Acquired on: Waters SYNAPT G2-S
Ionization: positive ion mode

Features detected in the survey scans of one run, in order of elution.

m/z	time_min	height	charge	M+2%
740.462	7.55	3.9e2	-	-
111.092	7.57	3.0e2	-	-
217.106	7.57	2.2e2	-	-
784.488	7.58	3.6e2	-	-
167.155	7.58	2.5e2	-	-
157.975	7.61	2.4e2	-	-
150.113	7.62	3.4e2	-	-
124.025	7.64	3.7e2	-	-
273.168	7.64	3.3e2	-	-
157.977	7.64	2.2e2	-	-
652.409	7.65	2.3e2	-	-
171.150	7.66	2.3e2	-	-
149.024	7.66	2.7e2	-	-
236.169	7.69	3.5e2	-	-
170.129	7.72	2.5e2	-	-
208.170	7.73	3.2e2	-	-
180.176	7.73	2.9e2	-	-
236.170	7.75	3.1e2	-	-
194.116	7.75	4.7e2	-	-
124.024	7.77	4.2e2	-	-
183.113	7.79	2.5e2	-	-
256.967	7.80	4.0e2	-	-
428.035	7.80	3.3e2	-	-
124.024	7.82	3.2e2	-	-
150.112	7.83	2.2e2	-	-
256.963	7.84	3.7e2	-	-
210.187	7.85	3.9e2	-	-
128.954	7.86	3.5e2	-	-
256.966	7.87	3.3e2	-	-
167.156	7.87	2.2e2	-	-
236.167	7.87	2.8e2	-	-
249.194	7.88	2.5e2	-	-
269.224	7.89	3.8e2	-	-
227.212	7.89	2.3e2	-	-
308.231	7.91	4.3e2	-	-
150.114	7.91	2.8e2	-	-
252.196	7.92	4.1e2	-	-
266.173	7.93	2.5e2	-	-
227.213	7.95	2.3e2	-	-
369.146	7.96	3.6e2	-	-
82.998	7.96	2.8e2	-	-
256.962	7.97	2.7e2	-	-
170.128	7.97	2.5e2	-	-
111.092	7.98	3.5e2	-	-
234.148	8.01	2.3e2	-	-
269.223	8.02	4.4e2	-	-
236.168	8.02	3.3e2	-	-
150.113	8.03	2.4e2	-	-
170.129	8.03	2.3e2	-	-
308.230	8.05	2.6e2	-	-
124.025	8.05	4.4e2	-	-
324.204	8.05	2.1e2	-	-
287.232	8.06	3.6e2	-	-
256.964	8.06	4.1e2	-	-
150.113	8.06	2.9e2	-	-
214.954	8.07	2.2e2	-	-
185.173	8.07	2.1e2	-	-
394.306	8.08	2.4e2	-	-
82.999	8.08	2.7e2	-	-
157.975	8.08	2.4e2	-	-
194.118	8.09	3.6e2	-	-
194.116	8.09	4.3e2	-	-
428.036	8.09	3.6e2	-	-
252.195	8.14	3.1e2	-	-
269.224	8.15	2.6e2	-	-
171.150	8.16	2.2e2	-	-
625.317	8.17	4.7e2	-	-
124.025	8.19	4.4e2	-	-
111.092	8.20	2.9e2	-	-
768.118	8.21	3.7e2	-	-
399.218	8.21	3.1e2	-	-
269.222	8.21	3.8e2	-	-
256.964	8.22	4.6e2	-	-
199.180	8.27	3.0e2	-	-
252.195	8.27	2.8e2	-	-
309.210	8.31	3.0e2	-	-
194.118	8.32	4.6e2	-	-
309.214	8.33	2.5e2	-	-
269.222	8.37	2.6e2	-	-
252.197	8.42	3.4e2	-	-
124.025	8.43	3.0e2	-	-
194.118	8.44	3.5e2	-	-
269.222	8.44	4.2e2	-	-
183.194	8.51	4.1e2	-	-
124.024	8.53	3.0e2	-	-
399.216	8.63	3.5e2	-	-
194.117	8.66	3.9e2	-	-
124.025	8.72	4.1e2	-	-
128.954	8.76	3.3e2	-	-
385.238	8.77	3.6e2	-	-
236.167	8.79	4.1e2	-	-
128.954	8.90	2.4e2	-	-
124.025	9.03	4.2e2	-	-
385.237	9.03	4.6e2	-	-
194.118	9.05	3.5e2	-	-
236.166	9.06	2.7e2	-	-
140.002	9.12	4.6e2	-	-
280.098	9.14	5.0e2	-	-
140.003	9.19	4.8e2	-	-
428.036	9.23	3.2e2	-	-
194.118	9.26	4.1e2	-	-
194.117	9.33	3.8e2	-	-
128.954	9.41	3.3e2	-	-
128.953	9.46	3.3e2	-	-
194.117	9.47	2.4e2	-	-
337.246	9.48	3.1e2	-	-
399.217	9.49	3.1e2	-	-
384.564	9.50	3.8e2	-	-
428.039	9.51	4.1e2	-	-
383.223	9.54	4.0e2	-	-
124.025	9.63	3.3e2	-	-
950.294	9.63	3.3e2	-	-
170.128	9.65	2.9e2	-	-
384.563	9.67	3.0e2	-	-
346.277	9.70	3.7e2	-	-
111.092	9.70	4.9e2	-	-
128.954	9.70	2.7e2	-	-
385.235	9.71	3.0e2	-	-
383.224	9.71	3.5e2	-	-
973.927	9.72	5.0e2	-	-
385.239	9.73	4.7e2	-	-
250.179	9.73	3.2e2	-	-
140.002	9.74	4.6e2	-	-
346.281	9.75	4.0e2	-	-
383.223	9.76	2.9e2	-	-
187.143	9.77	2.8e2	-	-
475.647	9.78	5.0e2	-	-
150.113	9.78	2.5e2	-	-
327.234	9.79	3.2e2	-	-
307.271	9.82	4.4e2	-	-
256.966	9.82	2.1e2	-	-
124.087	9.85	2.5e2	-	-
345.301	9.87	4.0e2	-	-
199.179	9.88	2.6e2	-	-
475.649	9.88	2.6e2	-	-
768.128	9.88	2.4e2	-	-
384.565	9.90	3.3e2	-	-
323.267	9.90	3.0e2	-	-
262.214	9.91	2.5e2	-	-
343.231	9.91	2.3e2	-	-
950.287	9.91	2.2e2	-	-
170.130	9.91	2.7e2	-	-
643.571	9.94	2.7e2	-	-
367.286	9.94	4.3e2	-	-
256.964	9.94	2.9e2	-	-
327.238	9.95	2.4e2	-	-
385.237	9.97	3.0e2	-	-
383.223	9.97	2.6e2	-	-
183.113	9.97	2.2e2	-	-
171.150	9.98	3.8e2	-	-
301.074	10.00	2.4e2	-	-
170.129	10.01	2.8e2	-	-
384.565	10.02	2.7e2	-	-
128.954	10.02	3.6e2	-	-
136.062	10.04	2.5e2	-	-
768.119	10.10	4.4e2	-	-
343.230	10.10	3.2e2	-	-
385.236	10.11	2.9e2	-	-
226.217	10.12	3.5e2	-	-
187.144	10.12	2.3e2	-	-
284.333	10.15	2.3e2	-	-
242.239	10.15	3.7e2	-	-
124.025	10.15	3.3e2	-	-
768.129	10.16	2.9e2	-	-
383.257	10.17	3.7e2	-	-
183.195	10.17	2.8e2	-	-
171.150	10.18	2.9e2	-	-
140.002	10.18	3.9e2	-	-
161.060	10.18	2.3e2	-	-
978.320	10.19	3.9e2	-	-
768.120	10.19	4.6e2	-	-
383.223	10.19	2.8e2	-	-
194.117	10.20	3.9e2	-	-
272.258	10.21	3.3e2	-	-
187.147	10.21	4.1e2	-	-
384.565	10.22	4.3e2	-	-
242.240	10.22	2.3e2	-	-
489.668	10.22	2.9e2	-	-
281.248	10.22	2.4e2	-	-
271.276	10.23	3.4e2	-	-
979.328	10.23	2.3e2	-	-
98.961	10.24	2.1e2	-	-
345.276	10.25	4.1e2	-	-
307.274	10.25	2.5e2	-	-
768.125	10.26	4.8e2	-	-
707.565	10.26	4.1e2	-	-
150.113	10.26	2.4e2	-	-
367.284	10.26	4.0e2	-	-
279.231	10.27	2.6e2	-	-
383.218	10.28	2.2e2	-	-
284.332	10.34	2.9e2	-	-
503.172	10.34	3.7e2	-	-
323.266	10.34	2.3e2	-	-
161.060	10.35	3.2e2	-	-
517.695	10.35	3.0e2	-	-
261.128	10.35	2.6e2	-	-
343.230	10.35	2.3e2	-	-
503.166	10.36	3.9e2	-	-
503.675	10.36	2.4e2	-	-
383.222	10.36	2.6e2	-	-
271.277	10.36	2.2e2	-	-
376.260	10.36	4.6e2	-	-
170.129	10.37	4.0e2	-	-
768.117	10.37	3.8e2	-	-
489.664	10.37	2.7e2	-	-
286.292	10.38	2.7e2	-	-
327.235	10.38	2.3e2	-	-
256.965	10.39	2.2e2	-	-
383.249	10.39	4.9e2	-	-
346.310	10.39	2.2e2	-	-
136.062	10.39	2.2e2	-	-
517.694	10.40	2.4e2	-	-
1005.340	10.41	3.0e2	-	-
329.246	10.41	2.3e2	-	-
272.259	10.41	2.2e2	-	-
104.993	10.41	2.5e2	-	-
345.244	10.42	3.0e2	-	-
192.159	10.42	2.6e2	-	-
383.253	10.42	4.1e2	-	-
978.315	10.42	3.5e2	-	-
286.294	10.42	2.9e2	-	-
1054.348	10.42	2.5e2	-	-
170.129	10.43	3.7e2	-	-
489.665	10.45	3.2e2	-	-
1005.333	10.47	2.9e2	-	-
1054.362	10.48	2.7e2	-	-
259.253	10.48	2.6e2	-	-
1005.350	10.49	2.8e2	-	-
1004.343	10.50	2.7e2	-	-
284.330	10.54	4.1e2	-	-
1056.366	10.54	2.2e2	-	-
393.311	10.54	2.1e2	-	-
1098.309	10.55	2.5e2	-	-
261.128	10.55	3.2e2	-	-
187.144	10.55	3.0e2	-	-
140.004	10.55	2.9e2	-	-
1055.334	10.55	3.3e2	-	-
129.103	10.55	2.3e2	-	-
161.062	10.56	2.1e2	-	-
547.154	10.56	2.1e2	-	-
547.354	10.56	2.9e2	-	-
271.274	10.56	2.4e2	-	-
489.665	10.57	3.2e2	-	-
385.238	10.57	3.6e2	-	-
1076.333	10.57	3.4e2	-	-
136.062	10.57	2.8e2	-	-
503.168	10.57	2.6e2	-	-
365.104	10.57	2.5e2	-	-
272.261	10.58	3.0e2	-	-
546.650	10.58	2.7e2	-	-
769.125	10.58	4.0e2	-	-
279.231	10.58	3.6e2	-	-
978.320	10.58	2.8e2	-	-
547.361	10.58	3.0e2	-	-
1004.331	10.59	4.0e2	1	-
59.061	10.59	3.7e2	-	-
343.230	10.59	2.6e2	-	-
1030.365	10.59	3.5e2	-	-
140.003	10.59	3.5e2	-	-
305.108	10.59	2.2e2	-	-
541.271	10.60	4.2e2	-	-
1004.345	10.60	2.6e2	-	-
599.266	10.60	2.4e2	-	-
344.298	10.61	2.5e2	-	-
241.236	10.63	3.6e2	-	-
111.093	10.63	3.8e2	-	-
170.129	10.63	3.4e2	-	-
517.690	10.64	3.6e2	-	-
136.064	10.64	2.7e2	-	-
1031.353	10.64	4.5e2	-	-
383.266	10.64	3.1e2	-	-
528.688	10.64	2.4e2	-	-
308.207	10.65	2.2e2	-	-
284.328	10.65	3.5e2	-	-
343.230	10.65	2.2e2	-	-
768.132	10.65	3.0e2	-	-
445.289	10.66	2.5e2	-	-
1030.334	10.66	3.1e2	-	-
508.001	10.67	3.8e2	-	-
346.311	10.67	3.8e2	-	-
1056.365	10.67	2.7e2	-	-
541.269	10.67	2.4e2	-	-
254.250	10.67	2.3e2	-	-
272.258	10.67	2.3e2	-	-
516.180	10.67	3.8e2	-	-
302.288	10.67	2.6e2	-	-
343.292	10.68	3.6e2	-	-
171.150	10.68	3.6e2	-	-
508.006	10.69	3.7e2	-	-
183.193	10.69	3.7e2	-	-
411.288	10.69	2.3e2	-	-
373.305	10.70	2.7e2	-	-
516.178	10.72	3.1e2	-	-
329.250	10.73	4.0e2	-	-
327.234	10.73	2.5e2	-	-
187.144	10.73	2.2e2	-	-
384.565	10.74	5.0e2	-	-
241.235	10.74	3.6e2	-	-
503.171	10.74	2.3e2	-	-
1004.328	10.76	2.5e2	-	-
194.119	10.76	4.7e2	-	-
516.682	10.76	2.8e2	-	-
502.676	10.77	2.6e2	-	-
319.225	10.77	2.4e2	-	-
301.075	10.78	2.7e2	-	-
978.320	10.78	2.3e2	-	-
59.061	10.78	2.2e2	-	-
329.252	10.79	4.6e2	-	-
271.273	10.79	2.9e2	-	-
229.271	10.79	2.2e2	-	-
372.338	10.80	3.2e2	-	-
376.260	10.80	2.4e2	-	-
128.954	10.81	2.7e2	-	-
136.063	10.82	2.6e2	-	-
310.237	10.84	3.5e2	-	-
384.565	10.84	4.9e2	-	-
198.185	10.84	3.5e2	-	-
331.322	10.84	2.4e2	-	-
308.207	10.84	2.5e2	-	-
348.328	10.85	2.4e2	-	-
366.281	10.85	3.6e2	-	-
106.087	10.85	2.9e2	-	-
310.233	10.85	4.0e2	-	-
346.312	10.86	3.8e2	-	-
183.193	10.86	2.7e2	-	-
341.092	10.86	2.6e2	-	-
1056.355	10.86	3.3e2	-	-
284.333	10.87	4.1e2	-	-
528.187	10.88	2.7e2	-	-
124.025	10.88	2.4e2	-	-
1055.351	10.90	3.5e2	-	-
310.235	10.90	2.7e2	-	-
187.145	10.90	2.5e2	-	-
382.255	10.90	2.5e2	-	-
508.002	10.90	2.3e2	-	-
194.118	10.90	4.1e2	-	-
1054.368	10.90	2.7e2	-	-
373.308	10.91	4.9e2	-	-
308.211	10.91	2.2e2	-	-
341.093	10.91	2.1e2	-	-
384.565	10.92	4.7e2	-	-
327.238	10.92	3.4e2	-	-
241.234	10.92	3.3e2	-	-
346.312	10.93	3.8e2	-	-
351.297	10.93	2.2e2	-	-
194.116	10.93	2.8e2	-	-
111.092	10.93	4.8e2	-	-
198.185	10.93	2.4e2	-	-
348.326	10.93	2.3e2	-	-
149.024	10.94	2.2e2	-	-
310.236	10.94	3.6e2	-	-
502.672	10.94	3.0e2	-	-
286.295	10.96	2.2e2	-	-
411.283	10.96	4.1e2	-	-
149.060	10.96	3.3e2	-	-
136.062	10.96	2.7e2	-	-
1030.352	10.96	4.7e2	-	-
769.125	10.96	2.2e2	-	-
150.112	10.99	2.3e2	-	-
383.267	11.00	2.3e2	-	-
1007.351	11.00	2.3e2	-	-
124.025	11.01	2.6e2	-	-
281.249	11.01	2.5e2	-	-
504.179	11.02	4.7e2	-	-
1004.327	11.02	2.6e2	-	-
308.210	11.02	2.8e2	-	-
288.249	11.02	2.4e2	-	-
266.208	11.03	3.6e2	-	-
347.313	11.04	2.6e2	-	-
301.289	11.05	3.9e2	-	-
150.113	11.05	2.3e2	-	-
1007.348	11.05	2.2e2	-	-
271.274	11.05	2.2e2	-	-
332.330	11.05	2.2e2	-	-
124.088	11.06	3.6e2	-	-
502.675	11.07	2.3e2	-	-
411.285	11.08	3.6e2	-	-
1007.362	11.08	2.6e2	-	-
187.143	11.08	2.5e2	-	-
1004.336	11.08	2.3e2	-	-
329.251	11.09	4.9e2	-	-
516.179	11.09	2.4e2	-	-
345.244	11.09	2.5e2	-	-
384.564	11.09	4.7e2	-	-
502.671	11.09	4.0e2	-	-
170.130	11.09	3.3e2	-	-
769.119	11.09	2.2e2	-	-
628.500	11.10	2.2e2	-	-
504.179	11.10	4.0e2	-	-
170.129	11.10	3.9e2	-	-
281.247	11.10	2.3e2	-	-
354.288	11.10	4.1e2	-	-
373.308	11.10	2.1e2	-	-
171.149	11.11	3.8e2	-	-
366.280	11.11	2.3e2	-	-
607.562	11.11	2.3e2	-	-
332.332	11.11	2.8e2	-	-
357.151	11.11	2.4e2	-	-
59.060	11.11	2.5e2	-	-
343.233	11.11	2.3e2	-	-
